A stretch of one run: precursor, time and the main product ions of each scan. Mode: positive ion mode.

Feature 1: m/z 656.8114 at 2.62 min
(525.1824;70);
(527.1854;62);
(581.2401;283);
(582.2438;77);
(583.2495;332);
(637.3053;828);
(639.3116;999);
(654.3358;123);
(656.8118;267)

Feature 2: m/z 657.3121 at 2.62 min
(528.1910;45);
(581.2396;78);
(582.2479;56);
(583.2460;99);
(584.2521;267);
(637.3025;204);
(638.3093;168);
(639.3148;59);
(640.3145;999)

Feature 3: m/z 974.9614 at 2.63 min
(581.2449;103);
(637.3056;999);
(638.3110;82);
(639.3163;49);
(654.3277;221);
(659.2881;662);
(974.9587;889)

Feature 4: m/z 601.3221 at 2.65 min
(71.0613;999);
(177.1125;135);
(220.1672;172);
(323.2116;130);
(415.2483;88);
(416.2526;88);
(496.9814;97);
(557.2224;102);
(592.9333;106);
(592.9454;176)

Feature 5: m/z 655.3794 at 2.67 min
(525.1810;46);
(526.1839;95);
(581.2442;110);
(582.2464;289);
(637.3062;69);
(638.3088;999)

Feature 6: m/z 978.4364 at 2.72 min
(341.2652;42);
(342.1658;31);
(342.3764;196);
(637.3044;66);
(638.3297;36);
(659.2901;390);
(660.2943;316);
(661.2926;72);
(918.4697;39);
(978.4402;999)

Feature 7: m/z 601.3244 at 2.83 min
(59.0628;27);
(71.0608;214);
(133.0892;34);
(323.1376;26);
(481.2158;41);
(541.2372;38);
(541.2708;49);
(566.4780;28);
(583.1288;35);
(601.3317;999)

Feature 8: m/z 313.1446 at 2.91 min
(91.0550;695);
(149.0227;999);
(205.0854;375);
(239.0713;41);
(253.1548;56);
(271.9440;107);
(281.2492;79);
(295.3012;40);
(296.1908;61)

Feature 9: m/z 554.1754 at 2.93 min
(207.0326;76);
(223.0626;255);
(266.9985;166);
(281.0508;197);
(297.0847;68);
(355.0698;641);
(371.1013;999);
(519.1374;58);
(537.1542;97);
(554.1737;189)

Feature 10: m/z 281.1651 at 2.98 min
(121.0308;50);
(123.0327;43);
(149.0221;533);
(150.0262;806);
(151.0271;999);
(206.0898;92);
(207.0908;174);
(248.9805;49);
(281.1674;318)

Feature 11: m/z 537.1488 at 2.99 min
(207.0312;70);
(223.0582;83);
(223.0731;60);
(266.9988;200);
(269.1378;58);
(281.0519;121);
(355.0698;602);
(371.1011;999);
(520.1428;49);
(537.1451;211)

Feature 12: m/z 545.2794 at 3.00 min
(183.0399;117);
(229.0018;259);
(379.1090;106);
(435.1670;999);
(545.2798;495)

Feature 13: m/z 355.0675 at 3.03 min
(59.0597;143);
(73.0470;246);
(149.0245;436);
(205.0889;244);
(250.9692;428);
(250.9825;147);
(267.0030;999);
(295.2005;320);
(338.3174;342)

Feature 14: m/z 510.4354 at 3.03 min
(133.0852;58);
(177.1159;39);
(184.0745;156);
(221.1372;38);
(283.1715;77);
(299.2918;39);
(405.3554;31);
(492.3700;32);
(493.4088;596);
(510.4359;999)

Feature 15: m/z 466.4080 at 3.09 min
(89.0598;41);
(133.0839;74);
(239.1477;110);
(406.2335;70);
(449.3831;999);
(466.4092;806)

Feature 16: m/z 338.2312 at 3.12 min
(59.0621;999);
(60.0653;197);
(60.0830;323);
(149.0280;110);
(279.1587;75);
(320.2617;48);
(321.2717;185)

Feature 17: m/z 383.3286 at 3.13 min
(301.1412;406);
(309.2068;70);
(323.2261;723);
(324.2271;50);
(351.2997;34);
(383.3271;999)

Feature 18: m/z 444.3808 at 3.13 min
(59.0618;187);
(309.2084;191);
(310.2105;999);
(323.2276;262);
(324.2243;828);
(363.2999;193);
(384.2474;259);
(384.2642;202);
(409.3595;176);
(444.3833;662)

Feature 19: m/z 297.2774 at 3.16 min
(149.0230;999);
(150.0272;988);
(205.0835;69);
(206.0874;305);
(279.2722;42);
(280.1613;487)

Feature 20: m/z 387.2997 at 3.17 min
(173.1230;74);
(301.1343;150);
(310.2800;276);
(327.0754;246);
(327.2128;144);
(327.2244;105);
(329.2451;143);
(369.3225;89);
(369.3632;51);
(387.3044;999)

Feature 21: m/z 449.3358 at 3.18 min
(59.0628;486);
(104.9920;74);
(307.2495;57);
(315.2270;84);
(367.2825;776);
(389.2431;61);
(389.2643;242);
(449.3422;999)

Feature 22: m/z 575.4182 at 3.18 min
(59.0624;62);
(149.0235;69);
(205.0853;75);
(279.1555;160);
(280.1642;157);
(387.3021;140);
(499.3613;96);
(517.3729;77);
(540.0667;46);
(575.4214;999)

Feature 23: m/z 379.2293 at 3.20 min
(100.1171;107);
(101.1040;73);
(151.0889;95);
(152.1011;60);
(232.0762;96);
(250.0863;268);
(338.1971;999);
(361.3077;184);
(361.3436;110);
(362.3394;240)

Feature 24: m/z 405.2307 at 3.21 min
(323.2255;999);
(364.2589;42);
(405.2282;363)

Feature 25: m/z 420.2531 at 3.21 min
(313.0183;41);
(338.1990;999);
(379.2160;111);
(379.2347;105);
(403.2531;45)

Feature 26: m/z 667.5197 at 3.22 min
(309.2096;133);
(323.2264;128);
(327.2171;7);
(383.2491;34);
(607.4979;104);
(667.5189;999)

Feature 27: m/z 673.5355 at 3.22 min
(329.2423;999);
(367.2824;165);
(389.2588;59);
(613.4990;40);
(673.5331;759)

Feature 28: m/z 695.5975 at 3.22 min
(350.3049;124);
(351.3080;999);
(580.5322;209);
(695.5974;373)

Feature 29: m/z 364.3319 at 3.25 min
(254.2579;40);
(323.2242;999);
(329.2916;332);
(341.2339;53);
(347.3052;266)

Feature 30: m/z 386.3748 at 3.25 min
(59.0620;635);
(123.1169;34);
(244.1910;66);
(327.0691;61);
(351.3219;25);
(351.3430;45);
(368.3080;33);
(369.2811;81);
(369.3318;68);
(386.3750;999)

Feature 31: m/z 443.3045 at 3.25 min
(309.2099;261);
(323.2252;999);
(341.2357;46);
(383.2489;251)

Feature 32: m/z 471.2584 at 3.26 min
(59.0622;34);
(329.2385;41);
(411.2346;20);
(411.3348;20);
(412.1711;20);
(413.2614;109);
(413.2785;20);
(436.3844;16);
(454.2278;21);
(471.2581;999)

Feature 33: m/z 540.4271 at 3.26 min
(165.0900;79);
(191.1019;125);
(211.0973;110);
(235.0997;99);
(253.1047;331);
(400.9848;99);
(489.0715;65);
(523.3994;540);
(523.4285;106);
(540.4297;999)

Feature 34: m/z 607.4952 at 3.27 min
(301.1397;999);
(323.2267;372);
(329.2425;679);
(329.3328;43);
(607.4913;546)

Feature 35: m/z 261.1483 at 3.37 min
(98.9755;999);
(99.9806;433);
(140.0016;362);
(158.9946;193);
(159.0049;64);
(160.0025;548);
(160.0400;580);
(220.0580;227);
(226.1835;153)

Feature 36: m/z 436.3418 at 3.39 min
(149.0242;223);
(167.0291;47);
(217.0598;34);
(261.0450;37);
(279.1543;83);
(377.1134;22);
(377.1345;103);
(391.2840;392);
(419.3824;79);
(436.3378;999)

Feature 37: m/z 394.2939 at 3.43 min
(116.1419;86);
(149.0214;255);
(150.0265;263);
(151.0280;328);
(152.0310;139);
(169.0380;73);
(280.1669;59);
(377.2460;62);
(377.3273;121);
(394.2983;999)

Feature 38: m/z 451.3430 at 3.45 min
(59.0625;288);
(60.0633;43);
(60.0837;37);
(149.0228;19);
(173.0786;38);
(350.2479;34);
(392.2803;26);
(410.2833;32);
(433.3236;20);
(451.3480;999)

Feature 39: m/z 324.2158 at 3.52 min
(113.0592;93);
(149.0264;648);
(205.0840;456);
(242.2436;427);
(279.1609;526);
(289.1619;224);
(306.1631;77);
(307.2321;115);
(307.2506;192);
(324.2146;999)

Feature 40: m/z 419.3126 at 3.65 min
(71.0888;382);
(85.1015;202);
(88.1139;195);
(127.1500;199);
(149.0208;999);
(293.1782;197);
(383.3518;180);
(384.3418;452);
(401.3382;231);
(402.3122;185)

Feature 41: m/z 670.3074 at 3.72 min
(541.1569;82);
(597.2162;216);
(653.2789;999);
(653.3643;63);
(670.3081;248)

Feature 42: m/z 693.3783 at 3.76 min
(59.0624;29);
(301.1409;41);
(302.1431;52);
(303.1478;27);
(413.2661;82);
(414.2700;166);
(415.2729;137);
(633.3071;9);
(693.3813;999)

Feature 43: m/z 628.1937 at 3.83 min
(223.0627;257);
(266.9993;159);
(281.0509;177);
(341.0179;170);
(355.0706;851);
(371.1012;999);
(429.0882;168);
(445.1204;307);
(593.1597;90);
(628.1958;653)

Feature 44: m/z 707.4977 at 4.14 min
(59.0628;60);
(184.0731;20);
(219.1732;48);
(317.1170;108);
(413.2693;19);
(416.2110;31);
(429.2360;188);
(647.3730;22);
(690.4351;20);
(707.5015;999)

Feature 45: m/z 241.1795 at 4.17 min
(54.9928;82);
(98.9744;999);
(128.0920;68);
(140.0042;621);
(158.9983;272);
(159.0295;117);
(159.0386;86);
(180.9787;417);
(181.0335;94);
(200.0655;99)

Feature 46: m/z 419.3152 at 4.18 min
(71.0868;89);
(85.1032;63);
(127.1475;69);
(149.0211;354);
(275.1671;83);
(293.1771;77);
(342.3104;42);
(384.3300;61);
(402.3557;55);
(419.3200;999)

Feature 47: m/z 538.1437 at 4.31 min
(207.0319;356);
(223.0630;999);
(281.0503;773);
(297.0816;109);
(299.0617;183);
(503.1016;101);
(521.1174;493);
(538.1475;440)

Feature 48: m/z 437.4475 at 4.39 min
(88.1126;412);
(149.0236;205);
(217.0530;146);
(261.0461;379);
(377.1243;999);
(377.2063;133);
(377.2816;123);
(396.2977;139);
(419.3849;143);
(420.3185;133)

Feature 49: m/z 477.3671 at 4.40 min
(59.0628;256);
(86.0729;38);
(279.1106;22);
(335.1736;23);
(361.1128;35);
(417.1589;125);
(435.1604;22);
(459.3442;24);
(460.2864;43);
(477.3670;999)

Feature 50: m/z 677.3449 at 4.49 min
(59.0622;44);
(338.3421;24);
(339.3432;15);
(579.5208;20);
(579.5566;13);
(616.1863;28);
(617.1750;310);
(617.2516;15);
(677.3469;999)

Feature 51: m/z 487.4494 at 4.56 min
(59.0626;712);
(97.0756;151);
(209.0811;172);
(301.1628;118);
(406.3341;274);
(438.4183;107);
(452.4301;217);
(469.3478;74);
(470.3904;184);
(487.4434;999)

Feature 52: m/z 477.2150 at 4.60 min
(215.1425;83);
(223.0522;107);
(271.2045;155);
(279.1139;259);
(305.0356;126);
(335.1779;468);
(361.0970;336);
(417.1605;999);
(477.2144;65)

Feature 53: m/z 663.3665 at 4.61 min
(401.9881;41);
(510.2114;26);
(551.3228;27);
(566.2526;44);
(605.3281;38);
(607.4164;37);
(621.3019;60);
(621.3397;34);
(622.3094;110);
(663.3661;999)

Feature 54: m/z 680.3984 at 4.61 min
(59.0631;999);
(60.0656;103);
(509.1852;170);
(565.2480;124);
(621.3101;928);
(622.3139;70);
(678.1977;103)

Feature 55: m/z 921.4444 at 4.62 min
(301.1406;177);
(643.2922;999);
(921.4470;685)

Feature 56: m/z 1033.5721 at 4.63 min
(413.2663;388);
(643.2910;708);
(1033.5692;999)

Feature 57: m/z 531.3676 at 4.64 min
(59.0645;74);
(119.0850;41);
(531.3743;999)

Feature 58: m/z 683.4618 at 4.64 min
(510.1883;98);
(511.1861;180);
(566.2493;73);
(567.2505;180);
(622.3109;193);
(623.3166;999);
(683.4570;64)

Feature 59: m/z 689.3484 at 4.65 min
(69.0458;84);
(621.3025;17);
(628.3364;92);
(629.3186;287);
(643.2943;47);
(643.3239;43);
(646.3079;51);
(648.2952;34);
(648.3257;26);
(689.3506;999)

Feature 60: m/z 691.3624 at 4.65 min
(71.0622;127);
(301.1381;69);
(413.2656;240);
(691.3602;999)

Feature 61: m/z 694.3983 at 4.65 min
(74.0983;100);
(579.5333;139);
(621.3085;39);
(692.1792;7);
(694.3977;999)

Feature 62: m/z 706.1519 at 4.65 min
(356.0718;382);
(357.0697;999);
(359.0597;352);
(373.0996;896);
(374.0930;349);
(375.0994;484);
(433.0833;735);
(447.1122;662);
(449.1159;567);
(671.1813;443)

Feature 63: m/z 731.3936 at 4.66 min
(111.0583;45);
(111.0915;461);
(184.0734;21);
(184.0831;20);
(590.5121;39);
(621.3058;38);
(731.3972;999)

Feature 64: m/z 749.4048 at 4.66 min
(87.0567;71);
(129.1018;376);
(184.0743;57);
(622.3143;22);
(643.2945;184);
(708.2153;41);
(719.2512;17);
(749.4080;999)

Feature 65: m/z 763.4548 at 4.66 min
(143.1179;144);
(143.1529;999);
(621.3063;57);
(622.4805;135);
(643.2844;115);
(703.2990;436);
(721.3141;43);
(722.2475;56);
(722.2800;66);
(763.4628;764)

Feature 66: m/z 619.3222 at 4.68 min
(509.1610;125);
(509.1947;999);
(524.9249;380);
(565.2417;395)

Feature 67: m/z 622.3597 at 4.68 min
(223.0515;191);
(279.1142;184);
(335.1774;162);
(336.1810;210);
(453.1220;192);
(454.1254;321);
(509.1849;453);
(510.1878;999);
(565.2474;173);
(566.2505;855)

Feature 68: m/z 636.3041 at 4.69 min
(335.1759;161);
(337.1595;40);
(509.1845;514);
(510.2046;99);
(619.2843;986);
(621.3049;999);
(621.3440;110);
(622.3062;549);
(622.3301;110)

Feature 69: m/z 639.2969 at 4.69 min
(335.1768;85);
(336.1805;102);
(453.1212;80);
(454.1248;100);
(509.1829;175);
(510.1867;241);
(565.2465;119);
(566.2488;347);
(621.3091;104);
(622.3116;999)

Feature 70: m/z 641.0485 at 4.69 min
(510.1872;66);
(511.1907;179);
(512.1913;173);
(567.2543;127);
(568.2531;151);
(623.3143;447);
(624.3190;999)

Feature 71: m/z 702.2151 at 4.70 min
(223.0633;199);
(266.9995;151);
(281.0510;243);
(341.0182;357);
(355.0705;803);
(371.1013;828);
(429.0891;611);
(445.1199;601);
(667.1719;211);
(702.2121;999)

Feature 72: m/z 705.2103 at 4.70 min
(356.0695;181);
(357.0675;168);
(358.0673;142);
(372.1019;145);
(373.0967;176);
(374.0969;160);
(432.0855;151);
(447.1197;123);
(448.1175;169);
(705.2133;999)

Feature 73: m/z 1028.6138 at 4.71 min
(565.2459;87);
(621.3096;999);
(638.3350;354);
(1028.6075;160)

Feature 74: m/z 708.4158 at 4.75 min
(88.1130;447);
(706.1567;35);
(708.4126;999)

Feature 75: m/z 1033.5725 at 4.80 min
(413.2657;344);
(643.2908;641);
(1033.5686;999)

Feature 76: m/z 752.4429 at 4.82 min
(132.1377;616);
(184.0721;212);
(752.4421;999)

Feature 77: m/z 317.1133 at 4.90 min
(128.9541;34);
(198.1523;20);
(256.9521;37);
(256.9689;126);
(257.2423;17);
(275.1556;18);
(282.1554;18);
(282.2538;24);
(300.2696;41);
(317.1156;999)

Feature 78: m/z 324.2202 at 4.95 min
(86.0955;48);
(113.0626;110);
(149.0249;999);
(205.0853;444);
(279.1617;509);
(289.1617;132);
(289.1857;132);
(307.1770;136)

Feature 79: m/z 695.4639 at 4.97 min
(580.5358;999);
(695.4717;437)

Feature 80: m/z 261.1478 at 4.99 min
(59.0651;104);
(98.9746;999);
(140.0022;425);
(141.0021;107);
(158.9923;113);
(159.0057;170);
(159.0346;170);
(160.0316;284);
(200.0195;64);
(261.1468;399)

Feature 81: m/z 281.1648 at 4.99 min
(121.0271;42);
(149.0224;490);
(150.0254;690);
(151.0266;999);
(205.0862;45);
(206.0860;58);
(207.0927;189);
(281.1675;275)

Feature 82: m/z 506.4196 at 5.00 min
(74.1020;18);
(88.1142;452);
(116.1378;26);
(223.1349;32);
(433.2421;50);
(471.3808;47);
(488.2670;24);
(489.3358;59);
(506.4196;999)

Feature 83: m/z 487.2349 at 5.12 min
(147.0209;91);
(147.1176;80);
(209.0783;88);
(361.0879;77);
(417.1590;999);
(452.4108;58);
(487.2397;530)

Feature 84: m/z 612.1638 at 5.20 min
(207.0313;113);
(223.0632;223);
(266.9978;53);
(281.0512;999);
(297.0830;655);
(299.0609;107);
(355.0692;727);
(373.0794;77);
(595.1356;266);
(612.1615;793)

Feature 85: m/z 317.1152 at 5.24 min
(128.9471;10);
(130.9947;42);
(233.1476;28);
(256.9599;71);
(256.9715;131);
(300.2170;47);
(317.1143;999)

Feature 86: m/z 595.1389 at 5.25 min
(207.0366;90);
(223.0615;108);
(281.0486;999);
(297.0762;575);
(297.0882;107);
(317.1129;166);
(317.1219;148);
(355.0715;978);
(371.1009;80);
(595.1434;76)

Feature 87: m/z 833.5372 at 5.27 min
(179.1040;46);
(217.1601;28);
(219.1735;158);
(235.1657;47);
(346.1723;19);
(564.3448;72);
(648.5101;107);
(782.5193;21);
(798.4822;24);
(833.5299;999)

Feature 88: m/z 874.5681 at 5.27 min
(691.4694;935);
(815.4634;999)

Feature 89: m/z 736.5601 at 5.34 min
(184.0730;131);
(595.4717;109);
(678.5067;999)

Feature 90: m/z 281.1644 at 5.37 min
(149.0223;589);
(150.0272;815);
(151.0283;999);
(205.0865;49);
(206.0885;132);
(207.0899;175);
(281.1658;271)

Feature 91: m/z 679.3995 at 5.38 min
(59.0626;207);
(184.0727;999);
(185.0751;178);
(621.3506;106)

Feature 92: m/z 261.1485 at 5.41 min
(98.9749;932);
(98.9821;378);
(99.9797;760);
(141.0034;999);
(142.0316;793);
(158.9963;899);
(159.0317;240);
(160.0152;481);
(201.0251;135);
(220.0907;282)

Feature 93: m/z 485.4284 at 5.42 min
(59.0612;364);
(251.1726;61);
(436.3718;40);
(450.4066;61);
(468.4133;83);
(485.4355;999)

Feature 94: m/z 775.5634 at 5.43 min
(184.0726;150);
(281.0509;50);
(355.0681;81);
(371.1021;85);
(445.1241;66);
(705.5290;51);
(741.2049;90);
(750.4996;43);
(755.5601;47);
(775.5729;999)

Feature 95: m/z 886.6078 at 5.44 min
(184.0725;69);
(701.5481;382);
(801.5233;49);
(828.5526;999)

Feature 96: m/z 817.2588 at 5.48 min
(59.0626;72);
(184.0719;125);
(185.0757;14);
(219.1730;8);
(628.5216;6);
(757.4294;8);
(758.4193;46);
(814.6656;5);
(814.9507;10);
(817.2591;999)

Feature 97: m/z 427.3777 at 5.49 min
(105.0300;105);
(121.1023;127);
(139.1095;204);
(185.1154;999);
(297.2368;141);
(315.2461;121);
(315.2689;109);
(410.3665;83);
(410.3980;317);
(427.3818;776)

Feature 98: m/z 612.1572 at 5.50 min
(207.0328;153);
(223.0614;308);
(266.9979;98);
(281.0509;686);
(297.0816;355);
(355.0698;941);
(371.1046;185);
(505.0988;92);
(595.1331;369);
(612.1623;999)

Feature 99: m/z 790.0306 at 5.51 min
(184.0718;366);
(601.5198;224);
(617.4642;142);
(618.4520;163);
(648.4976;120);
(741.4505;198);
(742.4413;239);
(778.5400;999);
(779.5411;982);
(790.0264;408)

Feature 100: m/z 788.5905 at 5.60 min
(184.0725;155);
(647.4998;318);
(730.5387;999)

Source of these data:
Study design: Tibialis anterior muscle from wild type mice and mdx/mTR mice, a model of muscular dystrophy, was profiled by metabolomics and shotgun lipidomics. The two genotype groups (6 mice each) are compared.
Sample: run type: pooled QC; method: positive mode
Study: Metabolomics Workbench ST000753 - GNPS - Comparison of the metabolome and lipidome of wild type and mdx/mTR mice
Keywords: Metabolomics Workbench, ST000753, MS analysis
